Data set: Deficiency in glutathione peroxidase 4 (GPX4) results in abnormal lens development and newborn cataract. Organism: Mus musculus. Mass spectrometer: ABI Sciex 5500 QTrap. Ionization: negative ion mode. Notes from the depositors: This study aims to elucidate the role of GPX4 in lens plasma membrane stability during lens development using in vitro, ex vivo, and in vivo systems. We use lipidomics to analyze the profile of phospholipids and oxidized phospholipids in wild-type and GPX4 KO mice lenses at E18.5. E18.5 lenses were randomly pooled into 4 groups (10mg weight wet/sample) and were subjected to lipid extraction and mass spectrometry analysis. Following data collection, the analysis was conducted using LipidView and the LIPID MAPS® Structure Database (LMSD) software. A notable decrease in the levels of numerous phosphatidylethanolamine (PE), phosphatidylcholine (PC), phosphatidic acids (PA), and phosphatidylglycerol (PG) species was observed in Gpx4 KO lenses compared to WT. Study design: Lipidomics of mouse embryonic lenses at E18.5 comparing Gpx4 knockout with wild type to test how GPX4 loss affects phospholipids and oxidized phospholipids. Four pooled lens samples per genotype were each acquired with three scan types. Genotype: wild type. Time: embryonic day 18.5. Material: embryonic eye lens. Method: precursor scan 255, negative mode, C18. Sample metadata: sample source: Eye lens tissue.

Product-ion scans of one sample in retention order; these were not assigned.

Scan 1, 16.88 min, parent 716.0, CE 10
387.3 = 20 / 451.9 = 17 / 492.0 = 25 / 509.9 = 15 / 515.9 = 16 / 529.9 = 24 / 531.9 = 16 / 551.9 = 18 / 569.9 = 18 / 575.9 = 17 / 589.9 = 19 / 595.9 = 20 / 615.9 = 28 / 635.9 = 26 / 655.9 = 39 / 675.9 = 30 / 695.9 = 43 / 715.9 = 100

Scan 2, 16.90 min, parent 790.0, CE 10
255.2 = 26 / 342.0 = 12 / 438.0 = 16 / 453.0 = 33 / 466.0 = 17 / 474.2 = 13 / 492.3 = 100 / 545.9 = 14 / 583.8 = 19 / 605.9 = 14 / 623.9 = 19 / 689.8 = 33 / 709.9 = 26 / 729.9 = 25 / 730.4 = 36 / 749.8 = 25 / 769.8 = 23 / 789.9 = 56

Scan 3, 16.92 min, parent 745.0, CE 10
343.1 = 47 / 375.0 = 39 / 385.1 = 38 / 397.0 = 61 / 405.0 = 68 / 434.9 = 41 / 454.9 = 71 / 475.0 = 46 / 478.9 = 43 / 520.9 = 51 / 524.9 = 56 / 537.0 = 53 / 561.0 = 41 / 620.8 = 53 / 684.8 = 56 / 704.9 = 57 / 724.9 = 65 / 744.9 = 100

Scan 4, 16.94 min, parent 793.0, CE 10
348.9 = 32 / 372.9 = 30 / 432.8 = 38 / 452.9 = 33 / 481.0 = 30 / 495.0 = 44 / 521.0 = 42 / 548.9 = 29 / 568.9 = 45 / 628.8 = 38 / 631.0 = 31 / 648.9 = 38 / 672.9 = 44 / 712.8 = 39 / 732.8 = 60 / 752.8 = 54 / 772.9 = 63 / 792.9 = 100

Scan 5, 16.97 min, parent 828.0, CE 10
363.0 = 39 / 389.0 = 53 / 392.9 = 34 / 431.9 = 40 / 438.0 = 59 / 470.0 = 52 / 488.0 = 41 / 503.9 = 51 / 507.6 = 42 / 510.1 = 44 / 537.9 = 36 / 540.0 = 45 / 583.9 = 36 / 603.9 = 45 / 643.9 = 53 / 664.0 = 35 / 807.9 = 56 / 827.9 = 100

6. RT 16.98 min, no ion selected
313.3 = 6 / 322.0 = 7 / 340.7 = 34 / 381.1 = 15 / 389.7 = 10 / 399.8 = 6 / 410.6 = 5 / 488.0 = 8 / 560.0 = 7 / 700.8 = 6 / 719.0 = 19 / 731.8 = 8 / 746.1 = 25 / 764.6 = 12 / 778.7 = 100 / 790.9 = 14 / 806.0 = 55 / 819.3 = 11

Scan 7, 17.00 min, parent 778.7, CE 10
255.2 = 100 / 424.9 = 13 / 442.9 = 5 / 450.9 = 9 / 457.0 = 7 / 468.8 = 7 / 480.2 = 50 / 486.9 = 6 / 507.0 = 16 / 511.0 = 7 / 512.8 = 21 / 515.0 = 7 / 553.4 = 14 / 596.9 = 15 / 614.9 = 9 / 678.9 = 7 / 718.4 = 91 / 779.0 = 9

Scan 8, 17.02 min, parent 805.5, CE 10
255.2 = 23 / 256.2 = 27 / 281.2 = 28 / 281.9 = 11 / 282.3 = 17 / 380.0 = 5 / 409.1 = 6 / 480.0 = 6 / 480.3 = 20 / 481.2 = 12 / 507.2 = 5 / 518.9 = 5 / 528.9 = 7 / 559.8 = 16 / 569.9 = 5 / 665.3 = 5 / 744.4 = 6 / 745.4 = 100

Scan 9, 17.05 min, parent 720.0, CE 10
323.0 = 12 / 379.9 = 21 / 395.3 = 79 / 399.9 = 100 / 405.1 = 79 / 412.0 = 21 / 461.8 = 17 / 469.8 = 50 / 496.0 = 33 / 514.9 = 12 / 535.9 = 62 / 639.9 = 25 / 640.7 = 17 / 719.9 = 46

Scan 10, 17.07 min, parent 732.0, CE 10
255.2 = 30 / 305.0 = 36 / 320.0 = 16 / 327.0 = 16 / 364.0 = 20 / 376.0 = 16 / 391.2 = 30 / 393.1 = 25 / 409.3 = 100 / 412.9 = 20 / 430.0 = 23 / 454.9 = 16 / 483.9 = 23 / 517.9 = 20 / 520.0 = 21 / 568.2 = 20 / 712.0 = 49 / 731.8 = 72

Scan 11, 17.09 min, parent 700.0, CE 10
255.3 = 21 / 281.2 = 100 / 315.1 = 23 / 323.0 = 19 / 360.0 = 15 / 386.0 = 35 / 387.9 = 31 / 404.1 = 37 / 436.2 = 21 / 447.9 = 31 / 449.9 = 26 / 452.0 = 17 / 471.9 = 53 / 472.9 = 22 / 535.9 = 36 / 661.8 = 33 / 679.5 = 19 / 679.8 = 31

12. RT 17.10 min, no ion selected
302.6 = 23 / 327.0 = 29 / 376.6 = 100 / 443.2 = 15 / 493.2 = 8 / 506.0 = 8 / 647.4 = 19 / 661.2 = 19 / 718.0 = 21

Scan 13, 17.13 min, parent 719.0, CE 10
299.0 = 46 / 301.0 = 36 / 360.9 = 51 / 377.0 = 44 / 380.9 = 39 / 384.9 = 35 / 387.0 = 42 / 422.9 = 36 / 431.0 = 41 / 435.0 = 35 / 442.9 = 47 / 450.9 = 53 / 514.9 = 44 / 662.6 = 39 / 678.5 = 100 / 680.6 = 99 / 698.5 = 55 / 718.9 = 88

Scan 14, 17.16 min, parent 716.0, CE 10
308.0 = 50 / 333.0 = 50 / 355.9 = 75 / 358.0 = 64 / 365.0 = 64 / 424.0 = 75 / 459.7 = 92 / 467.9 = 97 / 487.9 = 56 / 499.7 = 83 / 657.5 = 58 / 659.6 = 53 / 675.9 = 64 / 676.7 = 89 / 677.5 = 100 / 696.6 = 56 / 697.8 = 67 / 715.8 = 64

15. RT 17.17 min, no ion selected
426.5 = 100 / 442.6 = 21 / 461.2 = 32 / 674.3 = 11

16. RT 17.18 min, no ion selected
315.2 = 50 / 321.3 = 15 / 337.5 = 60 / 359.1 = 100 / 382.0 = 45 / 397.4 = 30 / 401.3 = 55 / 407.3 = 30 / 418.0 = 20 / 422.8 = 20 / 591.5 = 10

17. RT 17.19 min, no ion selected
333.3 = 72 / 384.3 = 44 / 407.2 = 28 / 420.0 = 100 / 512.6 = 33 / 570.3 = 33

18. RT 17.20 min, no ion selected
301.2 = 10 / 315.6 = 48 / 340.5 = 17 / 362.9 = 14 / 573.0 = 100

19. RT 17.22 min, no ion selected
369.5 = 10 / 403.3 = 38 / 417.4 = 57 / 449.2 = 38 / 479.2 = 100 / 485.2 = 76 / 532.5 = 62 / 574.8 = 38 / 701.5 = 57

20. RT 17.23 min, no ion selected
320.9 = 100 / 351.3 = 46 / 417.4 = 19 / 421.8 = 35 / 512.9 = 58

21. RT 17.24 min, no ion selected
397.3 = 100 / 450.6 = 26 / 490.4 = 43 / 507.8 = 22 / 524.9 = 52 / 574.0 = 35

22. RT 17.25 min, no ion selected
531.9 = 100 / 598.8 = 53 / 688.8 = 100

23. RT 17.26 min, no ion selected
348.8 = 44 / 359.2 = 22 / 386.0 = 33 / 418.8 = 100 / 485.7 = 17

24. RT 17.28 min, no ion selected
320.9 = 76 / 342.0 = 48 / 359.6 = 48 / 396.8 = 38 / 418.2 = 100

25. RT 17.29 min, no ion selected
301.2 = 100 / 338.5 = 11 / 359.5 = 67 / 401.0 = 22

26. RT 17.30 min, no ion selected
322.6 = 40 / 339.7 = 20 / 346.4 = 67 / 355.6 = 67 / 360.0 = 27 / 447.8 = 100 / 758.3 = 20

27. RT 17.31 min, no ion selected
302.3 = 72 / 325.4 = 48 / 378.9 = 28 / 398.9 = 100 / 405.0 = 72 / 421.3 = 12 / 648.5 = 16

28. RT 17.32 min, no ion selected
324.7 = 19 / 358.5 = 12 / 368.7 = 19 / 398.5 = 100 / 419.8 = 94

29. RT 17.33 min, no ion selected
358.6 = 100 / 403.0 = 29 / 420.7 = 45 / 438.3 = 10 / 445.5 = 13 / 473.6 = 65

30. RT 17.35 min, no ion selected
316.0 = 43 / 358.5 = 71 / 382.9 = 100 / 406.6 = 21 / 631.4 = 18 / 803.0 = 32
